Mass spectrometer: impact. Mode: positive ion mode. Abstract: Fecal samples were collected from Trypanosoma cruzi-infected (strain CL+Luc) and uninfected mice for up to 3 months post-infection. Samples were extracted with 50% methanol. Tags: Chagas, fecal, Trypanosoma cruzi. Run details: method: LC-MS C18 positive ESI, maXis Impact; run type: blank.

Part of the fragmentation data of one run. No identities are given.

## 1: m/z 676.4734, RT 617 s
"673.7128","100" "117.0959","69" "674.2089","68" "496.3344","62" "99.0847","62"
"438.2884","52" "525.3505","52" "673.9690","51" "467.3147","47" "233.1770","45"
"409.2670","44" "496.8326","44" "583.8972","42" "673.1154","39"

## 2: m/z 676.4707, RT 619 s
"117.0953","100" "674.2093","94" "673.7108","83" "673.9630","79" "583.3923","72"
"496.3323","67" "99.0845","64" "186.1257","64" "175.1384","62" "438.2891","62"
"673.4613","59" "621.4225","58" "115.0794","56" "554.3788","52"

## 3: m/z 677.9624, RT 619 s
"677.9603","100" "675.9538","25" "675.4541","25" "117.0954","22" "409.2689","17"
"621.4163","17" "175.1355","16" "447.2933","16" "496.8341","16" "554.3833","15"
"467.3092","14" "519.3356","12" "612.4205","12" "613.4188","12"

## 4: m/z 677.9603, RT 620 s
"677.9622","100" "438.2883","27" "675.9602","24" "675.4566","23" "467.3123","20"
"554.3732","18" "447.2996","18" "117.0952","18" "380.2504","17" "233.1772","16"
"676.4508","16" "175.1347","14" "612.4195","14" "526.3445","14"

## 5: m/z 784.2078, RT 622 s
"784.2109","100" "467.3116","24" "496.3348","23" "438.2924","18" "409.2686","17"
"525.3520","15" "117.0954","15" "496.8329","15" "380.2490","14" "679.4621","14"
"737.5020","14" "554.3760","13" "447.2943","13" "505.3353","13"

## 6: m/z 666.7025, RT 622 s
"666.7015","100" "663.4503","34" "663.1998","27" "117.0950","25" "226.9520","24"
"158.9664","17" "438.2936","17" "663.6948","16" "525.3499","16" "87.0475","15"
"612.4102","15" "497.3185","14" "526.3423","13" "336.0728","13"

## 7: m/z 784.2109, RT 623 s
"784.2123","100" "467.3111","26" "438.2915","24" "409.2677","21" "447.2938","19"
"525.3542","18" "496.3319","18" "117.0949","17" "737.4969","15" "679.4597","14"
"554.3743","14" "505.3353","13" "496.8313","13" "438.7910","13"

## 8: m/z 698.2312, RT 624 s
"226.9549","100" "157.1257","62" "87.0482","58" "505.3248","54" "117.0947","52"
"447.2863","51" "677.9556","48" "99.0836","46" "496.3283","46" "554.3752","46"
"525.3527","46" "438.2906","43" "389.2510","41" "371.2419","39"

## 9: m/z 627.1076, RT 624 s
"216.9249","100" "226.9535","87" "175.1374","86" "117.0945","73" "158.9668","40"
"389.2539","36" "422.8246","34" "395.2547","31" "477.3086","30" "453.7770","30"
"625.4109","28" "621.4227","28" "157.1255","25"

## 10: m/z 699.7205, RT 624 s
"699.7241","100" "226.9543","29" "525.3539","25" "175.1376","23" "117.0954","23"
"438.2891","22" "467.3140","20" "186.1271","17" "496.3307","15" "389.2534","15"
"583.3928","15" "380.2499","13" "87.0483","13" "467.8173","13"

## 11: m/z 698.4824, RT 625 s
"226.9533","100" "87.0485","76" "447.2924","66" "117.0958","66" "505.3375","47"
"554.3741","44" "409.2719","44" "431.2798","44" "175.1355","42" "233.1786","40"
"489.3302","40" "438.2887","40" "554.8734","38" "621.4117","37"

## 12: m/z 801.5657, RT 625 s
"798.5524","100" "798.2213","60" "798.8913","47" "799.2168","35" "783.5400","30"
"783.8738","29" "438.2939","29" "117.0949","26" "175.1371","26" "799.5544","25"
"496.3313","24" "389.2543","23" "447.2913","22" "525.3516","21"

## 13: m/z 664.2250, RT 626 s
"662.7054","100" "662.4476","53" "226.9556","52" "467.3109","35" "87.0482","29"
"496.3304","27" "584.3822","26" "81.0356","26" "505.3470","22" "460.2985","21"
"380.2534","20" "525.3562","20" "612.9150","19" "662.0858","19"

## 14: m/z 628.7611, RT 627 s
"628.7633","100" "226.9535","21" "117.0952","13" "625.9072","10" "158.9684","9"
"175.1357","7" "395.2498","7" "429.2838","7" "218.9219","6" "467.8022","6"
"380.2521","5" "496.8447","5" "583.3819","4" "505.3335","4"

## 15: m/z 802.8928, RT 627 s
"802.8878","100" "409.2678","21" "784.2106","21" "783.8805","21" "525.3528","21"
"447.2915","17" "783.5407","16" "496.3295","16" "438.2895","16" "117.0949","15"
"175.1366","15" "467.8132","14" "505.3331","13" "389.2542","13"

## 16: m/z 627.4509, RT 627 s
"226.9556","100" "216.9262","96" "158.9672","59" "625.4119","57" "117.0957","50"
"233.1767","38" "447.2987","35" "625.9193","33" "569.3828","31" "389.2525","29"
"467.3154","26" "90.9817","26" "371.2428","25" "175.1351","24"

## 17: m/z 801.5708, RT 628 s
"798.5518","100" "798.2184","99" "798.8901","55" "438.2905","54" "467.3070","54"
"117.0948","53" "175.1368","53" "783.8716","46" "525.3555","42" "679.4614","42"
"447.2971","41" "87.0486","35" "409.2683","35" "795.5486","34"

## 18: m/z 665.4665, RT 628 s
"662.9542","100" "662.7020","83" "662.4502","77" "226.9554","61" "663.4532","46"
"117.0941","45" "158.9689","43" "87.0474","43" "525.8535","34" "438.2928","31"
"663.2008","31" "175.1402","29" "569.3791","27" "621.4197","25"

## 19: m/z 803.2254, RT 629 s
"803.2239","100" "117.0952","21" "467.3133","18" "496.3334","17" "438.2909","15"
"554.3752","14" "783.5384","13" "783.8800","13" "554.8760","13" "679.4659","12"
"525.3516","12" "186.1268","12" "784.2061","12" "409.2680","11"

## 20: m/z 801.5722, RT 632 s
"117.0946","100" "467.3139","91" "525.3551","86" "798.5496","83" "438.2896","83"
"798.8878","71" "409.2674","68" "496.3346","65" "505.3344","64" "175.1362","62"
"795.5502","60" "447.2978","58" "737.4998","56" "583.3958","56"

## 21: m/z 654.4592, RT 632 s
"651.7000","100" "651.9480","70" "651.4476","57" "652.1965","39" "652.4391","34"
"652.6867","20" "525.8612","12" "652.9343","12" "591.3982","11" "467.3085","11"
"226.9538","10" "525.3530","9" "562.3738","8" "409.2717","8"

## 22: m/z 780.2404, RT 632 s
"438.2912","100" "467.3120","86" "496.3333","64" "117.0954","62" "409.2720","59"
"380.2473","56" "679.4592","53" "554.3796","52" "737.4975","52" "563.3771","52"
"525.3541","52" "447.2940","51" "175.1372","50" "467.8103","46"

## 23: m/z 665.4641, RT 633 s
"662.7062","100" "226.9557","74" "662.9583","67" "158.9665","63" "663.4470","55"
"496.3290","52" "663.2025","51" "662.4578","43" "663.1249","39" "117.0948","39"
"663.6992","38" "389.2522","38" "662.7905","37" "584.3923","36"

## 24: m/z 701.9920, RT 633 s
"699.7281","100" "699.4730","99" "699.9734","74" "698.9631","70" "226.9550","59"
"699.2328","56" "698.4525","42" "700.2276","29" "700.4836","19" "157.1252","12"
"525.3557","12" "158.9650","12" "117.0963","11" "554.3851","11"

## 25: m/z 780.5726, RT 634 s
"467.3100","100" "525.3538","89" "438.2914","80" "175.1366","77" "496.3334","69"
"679.4633","59" "117.0956","58" "447.2947","58" "409.2740","55" "737.5037","52"
"389.2545","51" "467.8145","47" "505.3370","46" "554.3721","45"

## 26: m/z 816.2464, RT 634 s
"814.5352","100" "117.0953","89" "157.1263","81" "438.2934","77" "175.1378","73"
"233.1782","67" "431.2804","57" "518.3396","57" "576.3876","57" "489.3248","55"
"795.5430","54" "99.0835","54" "460.2978","54" "467.8182","53"

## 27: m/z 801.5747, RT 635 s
"438.2899","100" "496.3316","90" "175.1370","78" "467.3105","69" "117.0956","68"
"795.5468","63" "798.5499","62" "737.5037","61" "679.4621","61" "186.1281","57"
"409.2703","56" "157.1250","56" "505.3385","54" "233.1797","52"

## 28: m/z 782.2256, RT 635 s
"409.2712","100" "496.3364","90" "467.3132","88" "175.1376","88" "438.2917","87"
"737.4981","87" "117.0954","83" "389.2524","83" "525.3556","79" "563.3779","71"
"554.3799","66" "447.2963","64" "679.4638","62" "157.1278","62"

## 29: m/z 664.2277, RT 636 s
"662.7034","100" "662.4555","76" "438.2890","66" "226.9545","59" "467.3141","58"
"87.0498","38" "438.7886","38" "554.8721","37" "467.8099","37" "555.3754","36"
"439.2835","36" "526.3465","35" "431.2758","35" "525.3542","35"

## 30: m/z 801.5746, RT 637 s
"438.2918","100" "525.3520","99" "496.3353","93" "117.0953","85" "467.3126","76"
"447.2958","73" "737.5081","73" "795.5439","68" "554.3753","66" "583.3964","61"
"175.1360","60" "679.4648","58" "409.2716","56" "186.1279","55"

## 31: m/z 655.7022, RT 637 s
"655.6985","100" "652.2025","21" "652.4529","16" "226.9549","13" "388.2500","9"
"467.3172","8" "496.3306","8" "446.2942","8" "496.8416","8" "583.3964","7"
"505.3408","7" "525.3600","7" "117.0916","7" "504.3412","7"

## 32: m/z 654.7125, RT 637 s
"651.6976","100" "651.9532","94" "651.4490","60" "652.2014","49" "652.4485","46"
"226.9559","23" "525.3549","17" "467.3137","14" "496.3338","12" "652.9413","10"
"158.9673","10" "409.7762","9" "554.3757","9" "117.0961","9"

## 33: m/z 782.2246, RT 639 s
"447.2953","100" "117.0935","99" "438.2884","98" "409.2678","96" "563.3807","95"
"525.3506","79" "621.4180","75" "737.5078","74" "380.2480","70" "496.3359","68"
"679.4581","68" "505.3362","65" "583.9023","64" "554.3721","53"

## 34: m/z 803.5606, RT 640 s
"803.5587","100" "438.2913","26" "467.3121","25" "496.3326","23" "525.3550","18"
"409.2697","18" "447.2946","16" "795.5450","14" "583.3928","14" "554.3728","14"
"380.2496","14" "117.0953","13" "737.5001","13" "438.7912","13"

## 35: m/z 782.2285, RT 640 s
"117.0953","100" "525.3598","82" "467.3131","75" "186.1281","73" "496.3305","72"
"409.2720","69" "737.4954","63" "175.1371","63" "447.2912","63" "621.4197","59"
"679.4585","59" "438.2927","56" "583.3882","52" "233.1764","51"

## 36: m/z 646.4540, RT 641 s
"644.9396","100" "644.6879","91" "644.4378","64" "467.3141","28" "438.2949","24"
"554.3718","23" "389.2442","22" "409.2689","21" "621.4176","21" "380.2490","20"
"175.1359","19" "496.3345","18" "583.3932","18" "157.1263","17"

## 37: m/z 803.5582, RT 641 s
"803.5549","100" "409.2699","23" "438.2888","21" "496.3336","19" "467.3099","18"
"525.3521","17" "117.0948","15" "505.3376","15" "554.3723","15" "389.2519","15"
"447.2937","14" "525.8549","13" "467.8083","13" "496.8317","12"

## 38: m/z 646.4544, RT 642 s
"644.6846","100" "644.9359","91" "644.4393","66" "525.3502","25" "389.2522","24"
"438.2941","23" "467.3141","22" "496.3321","20" "447.2883","20" "409.2639","20"
"496.8276","19" "525.8607","18" "621.4153","17" "117.0945","16"

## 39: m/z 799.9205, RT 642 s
"438.2902","100" "467.3088","98" "525.3562","90" "496.3322","80" "117.0952","77"
"409.2684","75" "554.3746","74" "795.5432","71" "447.2922","64" "583.3968","64"
"525.8586","56" "186.1275","55" "157.1271","54" "621.4177","52"

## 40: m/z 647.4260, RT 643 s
"647.4225","100" "644.6849","67" "644.4348","60" "644.9381","53" "645.1808","26"
"467.3089","23" "447.2959","19" "87.0489","18" "409.2712","17" "438.2898","16"
"645.4483","14" "117.0943","13" "496.8381","12" "496.3305","12"

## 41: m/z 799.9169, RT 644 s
"438.2895","100" "496.3278","82" "467.3120","78" "525.3516","76" "117.0946","73"
"447.2940","65" "554.3704","62" "175.1366","60" "409.2702","52" "505.3363","50"
"467.8123","48" "583.3944","45" "679.4602","45" "612.4153","45"

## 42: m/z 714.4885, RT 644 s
"714.4821","100" "711.4734","20" "554.3673","19" "525.3560","19" "117.0926","18"
"496.3351","18" "233.1764","17" "679.4545","17" "380.2502","16" "505.3303","16"
"349.1868","16" "157.1087","15" "409.2685","15" "710.7460","15"

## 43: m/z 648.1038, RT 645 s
"648.1009","100" "644.6883","61" "646.4279","34" "644.9376","33" "645.1868","33"
"645.4398","18" "389.2503","18" "175.1382","17" "447.2947","17" "496.3307","15"
"467.3089","13" "186.1282","11" "554.3734","11" "644.4546","11"

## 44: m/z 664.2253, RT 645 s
"226.9548","100" "438.2869","61" "496.3249","60" "175.1385","59" "662.6927","53"
"525.3529","49" "158.9679","46" "662.4417","46" "497.3178","46" "554.3786","42"
"313.2000","40" "117.0950","37" "233.1790","36" "389.2514","36"

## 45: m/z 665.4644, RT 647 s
"226.9529","100" "117.0937","71" "662.4551","40" "186.1278","35" "663.4422","35"
"447.2921","34" "87.0492","32" "467.3074","32" "389.2512","30" "554.3704","29"
"584.3843","28" "409.2705","27" "555.8640","27" "158.9674","26"

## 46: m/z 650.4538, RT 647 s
"647.4238","100" "648.1003","78" "648.4327","69" "647.7549","49" "648.7740","33"
"496.3304","21" "438.2873","17" "467.3123","13" "525.3544","13" "583.3896","12"
"554.3721","10" "437.2823","10" "525.8503","9" "117.0937","9"

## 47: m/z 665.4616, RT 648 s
"226.9527","100" "447.2970","70" "662.7030","65" "87.0502","58" "158.9666","55"
"662.4360","54" "117.0937","53" "389.2487","49" "175.1355","44" "409.2625","44"
"525.3407","44" "186.1244","43" "438.2928","43" "612.4120","43"

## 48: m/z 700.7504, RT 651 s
"698.4515","100" "698.9597","91" "226.9564","70" "699.2220","57" "175.1367","32"
"117.0953","31" "158.9670","25" "496.3387","19" "438.2867","18" "583.3989","17"
"599.3971","16" "504.3239","16" "641.4482","16" "389.2494","16"

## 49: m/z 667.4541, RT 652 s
"667.4559","100" "226.9552","25" "87.0491","21" "117.0947","19" "554.3792","12"
"409.2721","11" "233.1773","10" "438.2913","10" "447.2942","10" "467.3105","9"
"313.2073","9" "158.9685","9" "380.2513","9" "175.1348","8"

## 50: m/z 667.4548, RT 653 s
"667.4495","100" "226.9559","23" "87.0490","17" "175.1362","13" "117.0950","13"
"496.3269","11" "158.9693","10" "554.3848","9" "438.2908","9" "467.3176","9"
"525.8527","8" "621.4200","8" "233.1779","8" "583.3898","7"

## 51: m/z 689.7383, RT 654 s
"688.2205","100" "687.9724","87" "525.3532","53" "467.3118","46" "409.2693","43"
"438.2910","40" "226.9555","38" "216.9229","33" "686.7903","29" "117.0938","27"
"467.8144","27" "447.2948","27" "635.4199","27" "583.8944","24"

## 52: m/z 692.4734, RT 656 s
"692.4673","100" "689.4604","19" "226.9533","18" "117.0975","16" "87.0498","16"
"438.2917","16" "518.3457","16" "688.9658","15" "447.2968","14" "679.4520","14"
"431.2812","13" "216.9259","12" "606.4004","12" "667.4255","12"

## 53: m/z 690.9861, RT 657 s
"688.4703","100" "688.2257","71" "688.7215","69" "689.4531","68" "687.9675","60"
"117.0952","46" "226.9547","39" "667.4511","36" "688.9685","30" "496.3317","29"
"216.9276","28" "409.2731","27" "554.3724","26" "175.1388","26"

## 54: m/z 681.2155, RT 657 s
"681.2159","100" "677.7147","27" "117.0962","27" "678.4189","24" "525.3525","19"
"175.1376","19" "677.9644","18" "679.4622","18" "496.3343","16" "467.8140","16"
"409.2730","15" "677.4716","14" "583.3940","13" "563.3781","13"

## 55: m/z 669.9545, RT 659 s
"667.4529","100" "667.1128","90" "667.7910","76" "666.7792","61" "668.1310","38"
"666.9578","32" "666.4584","27" "666.7032","24" "226.9554","22" "158.9674","12"
"87.0488","11" "667.2101","8" "667.3777","6" "447.2979","6"

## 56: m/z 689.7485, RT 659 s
"687.1406","100" "686.4586","91" "688.2258","85" "686.8033","75" "687.4791","73"
"686.1203","49" "687.9802","47" "525.3555","25" "226.9537","24" "438.2913","21"
"216.9269","20" "687.8129","19" "87.0489","19" "409.2790","18"

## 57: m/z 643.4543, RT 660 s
"640.4092","100" "640.9158","88" "641.4177","43" "641.9236","17" "438.7965","12"
"438.2897","11" "322.8785","10" "617.4011","10" "540.3697","10" "467.3071","10"
"496.3314","9" "554.3753","9" "525.3521","9" "612.9236","8"

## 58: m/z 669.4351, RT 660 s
"667.4485","100" "667.7858","72" "667.1108","67" "666.7736","65" "666.7098","52"
"666.9595","46" "669.4312","35" "666.4596","33" "226.9549","32" "666.2153","27"
"158.9681","18" "665.9628","18" "667.2048","16" "87.0498","12"

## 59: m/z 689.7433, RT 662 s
"686.8008","100" "686.4563","76" "687.1336","62" "686.1219","48" "687.4736","37"
"688.2196","33" "687.9750","21" "409.2732","11" "496.3335","11" "496.8321","11"
"467.3093","10" "226.9515","9" "687.8044","9" "554.3671","9"

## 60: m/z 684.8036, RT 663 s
"681.4663","100" "681.7155","79" "681.2133","78" "681.9703","34" "87.0485","31"
"117.0952","24" "233.1781","17" "175.1370","16" "682.2142","15" "226.9565","15"
"186.1314","15" "447.2996","13" "203.1326","12" "682.4785","10"

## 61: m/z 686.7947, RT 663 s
"686.7981","100" "87.0492","34" "117.0951","20" "175.1363","15" "496.3325","11"
"438.2928","10" "679.4597","9" "157.1237","8" "203.1308","8" "417.2509","8"
"583.3922","8" "671.1221","7" "99.0854","7" "525.3508","7"

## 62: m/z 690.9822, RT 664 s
"688.2229","100" "687.4727","94" "688.4702","85" "117.0962","52" "687.1304","50"
"687.9734","43" "688.7199","43" "687.8018","43" "689.4434","43" "438.2959","40"
"175.1379","37" "519.3362","33" "226.9510","27" "554.3740","26"

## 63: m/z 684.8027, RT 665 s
"681.4650","100" "681.2126","98" "681.7134","75" "681.9689","43" "87.0483","31"
"233.1772","26" "682.2171","25" "175.1366","21" "117.0932","17" "670.7958","14"
"447.2916","14" "226.9547","12" "203.1327","12" "389.2483","11"

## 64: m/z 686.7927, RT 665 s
"686.7980","100" "87.0480","22" "467.3103","17" "203.1300","14" "117.0954","11"
"313.2019","10" "371.2450","10" "447.2946","10" "612.4158","10" "200.1239","9"
"641.9323","8" "670.7773","8" "642.4213","8" "409.2697","7"

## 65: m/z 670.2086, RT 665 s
"670.2052","100" "667.1115","53" "667.7913","47" "667.4477","47" "666.7102","41"
"226.9536","35" "666.9540","32" "668.1162","28" "666.7723","25" "87.0485","20"
"667.2085","20" "389.2501","18" "158.9677","17" "668.4492","17"

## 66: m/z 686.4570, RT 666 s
"686.4534","100" "87.0488","33" "117.0940","16" "175.1355","11" "467.3062","9"
"684.4545","7" "226.9556","7" "679.4681","6" "186.1282","6" "438.2925","6"
"233.1791","6" "683.4440","6" "203.1322","6" "554.3759","6"

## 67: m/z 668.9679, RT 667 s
"666.7022","100" "226.9552","73" "665.9605","67" "666.9529","59" "666.7754","59"
"667.1066","59" "666.4569","57" "666.2120","56" "158.9689","45" "667.4468","43"
"667.2106","26" "87.0492","26" "352.8375","18" "525.3583","17"

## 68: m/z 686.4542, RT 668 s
"686.4564","100" "87.0481","28" "203.1300","14" "117.0948","12" "157.1268","9"
"175.1382","9" "679.4579","8" "447.2896","8" "670.4605","8" "226.9550","7"
"380.2502","7" "563.3843","6" "505.3315","6" "115.0792","6"

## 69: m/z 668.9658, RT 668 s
"666.4580","100" "226.9552","89" "667.4427","88" "665.9529","76" "666.7050","76"
"666.2072","72" "667.1056","72" "666.7699","64" "666.9537","64" "87.0493","41"
"158.9691","34" "667.2076","32" "380.2484","21" "175.1380","19"

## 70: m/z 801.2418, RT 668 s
"226.9538","100" "438.2921","94" "525.3526","89" "117.0952","87" "175.1370","81"
"554.3735","65" "447.2944","64" "99.0849","61" "233.1758","61" "679.4594","58"
"157.1247","56" "467.3105","55" "273.1912","53" "496.3321","53"

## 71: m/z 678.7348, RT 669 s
"677.2134","100" "676.9658","94" "675.4473","44" "525.8568","43" "438.2910","37"
"117.0943","35" "612.4150","32" "467.3098","32" "675.9603","30" "554.3757","29"
"583.3912","29" "380.2482","27" "439.2825","27" "526.3424","25"

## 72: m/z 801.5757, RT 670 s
"226.9548","100" "505.3362","98" "795.5429","87" "409.2679","82" "525.3554","74"
"175.1384","68" "554.3719","68" "496.3336","66" "438.2946","61" "467.8184","61"
"447.2932","58" "389.2550","53" "467.3130","51" "186.1268","48"

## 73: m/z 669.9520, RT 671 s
"669.9485","100" "666.4595","45" "667.1042","36" "667.4478","24" "226.9543","20"
"666.7064","19" "666.9572","17" "666.7776","15" "87.0497","14" "158.9663","13"
"417.2587","12" "117.0944","11" "666.2032","11" "447.2937","11"

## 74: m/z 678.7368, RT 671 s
"677.2155","100" "676.9603","63" "467.3127","41" "117.0949","36" "409.2695","30"
"438.2892","28" "505.3365","26" "612.4183","26" "525.3531","22" "675.4599","22"
"555.3633","21" "87.0485","21" "676.4712","20" "583.3807","18"

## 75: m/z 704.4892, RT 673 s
"226.9538","100" "702.9711","63" "87.0480","35" "117.0945","29" "158.9673","23"
"203.1331","21" "583.3882","18" "702.4841","17" "175.1351","16" "525.3546","15"
"692.2142","15" "233.1797","14" "186.1263","13" "692.4690","13"

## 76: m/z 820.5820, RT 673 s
"117.0957","100" "525.3513","98" "467.3083","98" "438.2897","92" "496.3307","91"
"621.4151","81" "554.3763","80" "380.2514","79" "737.5054","76" "175.1370","76"
"186.1276","75" "467.8118","75" "795.5543","75" "583.8999","74"

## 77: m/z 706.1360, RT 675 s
"706.1402","100" "703.4802","58" "703.2314","46" "702.9765","42" "226.9544","41"
"87.0483","29" "703.7223","28" "496.3422","17" "158.9687","15" "704.4811","15"
"200.1260","14" "203.1308","14" "703.9854","14" "496.8316","13"

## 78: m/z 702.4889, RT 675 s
"226.9552","100" "699.4554","70" "87.0487","53" "698.9593","45" "175.1351","31"
"158.9692","31" "117.0936","26" "699.9741","24" "525.3486","23" "362.9308","23"
"389.2547","22" "496.3318","22" "467.3134","21" "115.0790","20"

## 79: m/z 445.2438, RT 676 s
"445.2429","100" "443.3340","27" "443.2970","22" "399.2374","22" "341.1947","10"
"400.2411","7" "175.0403","6" "262.8664","6" "172.0403","5"

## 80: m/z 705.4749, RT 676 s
"705.4695","100" "226.9553","32" "87.0485","31" "703.2281","26" "703.4778","22"
"703.7272","14" "702.9767","12" "158.9689","12" "175.1372","9" "117.0945","9"
"409.2696","8" "200.1277","8" "203.1315","8" "525.3530","8"

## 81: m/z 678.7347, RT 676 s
"677.2148","100" "676.9611","86" "467.3145","35" "675.4519","34" "554.3812","33"
"496.3312","31" "409.2725","30" "438.2905","29" "380.2484","28" "675.9547","26"
"642.4392","23" "431.2849","22" "641.4352","22" "447.2956","21"

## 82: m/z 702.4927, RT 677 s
"226.9543","100" "87.0480","72" "698.9626","45" "158.9706","43" "699.4642","41"
"175.1352","35" "117.0955","35" "496.3308","26" "203.1299","24" "380.2417","22"
"186.1284","22" "417.2469","22" "554.8798","21" "525.3639","21"

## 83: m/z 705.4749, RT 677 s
"705.4681","100" "87.0486","35" "226.9545","34" "703.2288","31" "703.4771","24"
"117.0962","20" "703.7277","16" "702.9752","15" "203.1308","11" "702.7172","9"
"417.2490","8" "175.1379","8" "157.1280","7" "261.1765","7"

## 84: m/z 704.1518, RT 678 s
"226.9541","100" "87.0495","43" "175.1354","20" "158.9674","20" "496.3332","16"
"702.4902","16" "117.0929","15" "203.1300","15" "99.0839","15" "525.3531","14"
"447.2986","14" "475.2975","13" "200.1244","13" "438.2978","13"

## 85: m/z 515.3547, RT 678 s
"515.3564","100" "158.9673","8" "176.0710","8" "175.0385","6" "318.0621","5"
"513.4124","5" "90.9794","4"

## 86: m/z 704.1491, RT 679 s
"226.9538","100" "87.0482","70" "117.0949","29" "158.9694","24" "417.2512","22"
"409.2719","21" "175.1366","20" "203.1302","20" "670.4581","20" "438.2910","18"
"447.2924","17" "467.3119","16" "525.3499","16" "200.1248","16"

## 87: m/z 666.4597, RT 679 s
"666.4592","100" "226.9543","44" "467.3070","29" "496.3347","25" "663.4432","24"
"409.2650","21" "554.3715","20" "158.9676","20" "87.0474","20" "438.2912","18"
"447.2907","18" "525.3528","17" "583.3887","16" "612.4045","16"

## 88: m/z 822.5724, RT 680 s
"822.5723","100" "467.3110","17" "525.3549","16" "554.3760","13" "496.3322","12"
"795.5406","10" "737.5008","9" "496.8322","9" "612.4078","9" "554.8803","8"
"679.4712","8" "438.2891","8" "467.8116","8" "505.3346","7"

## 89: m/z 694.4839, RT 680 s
"692.4702","100" "692.2175","95" "691.9701","60" "692.7213","55" "692.9693","27"
"226.9550","22" "691.4589","18" "87.0485","18" "679.4681","13" "158.9677","13"
"175.1349","12" "681.4611","12" "583.3970","12" "612.4189","12"

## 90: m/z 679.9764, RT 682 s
"677.4072","100" "677.4626","64" "676.9651","54" "677.2186","43" "677.7192","35"
"678.4094","31" "525.8602","15" "226.9562","14" "621.4198","14" "631.4117","13"
"497.3312","12" "496.3352","12" "409.2690","12" "215.1523","12"

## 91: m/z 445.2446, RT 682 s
"445.2420","100" "399.2385","39" "443.3011","30" "443.3353","29" "175.0400","10"
"176.0695","9" "90.9806","8" "341.1936","8" "400.2379","7" "172.0409","5"
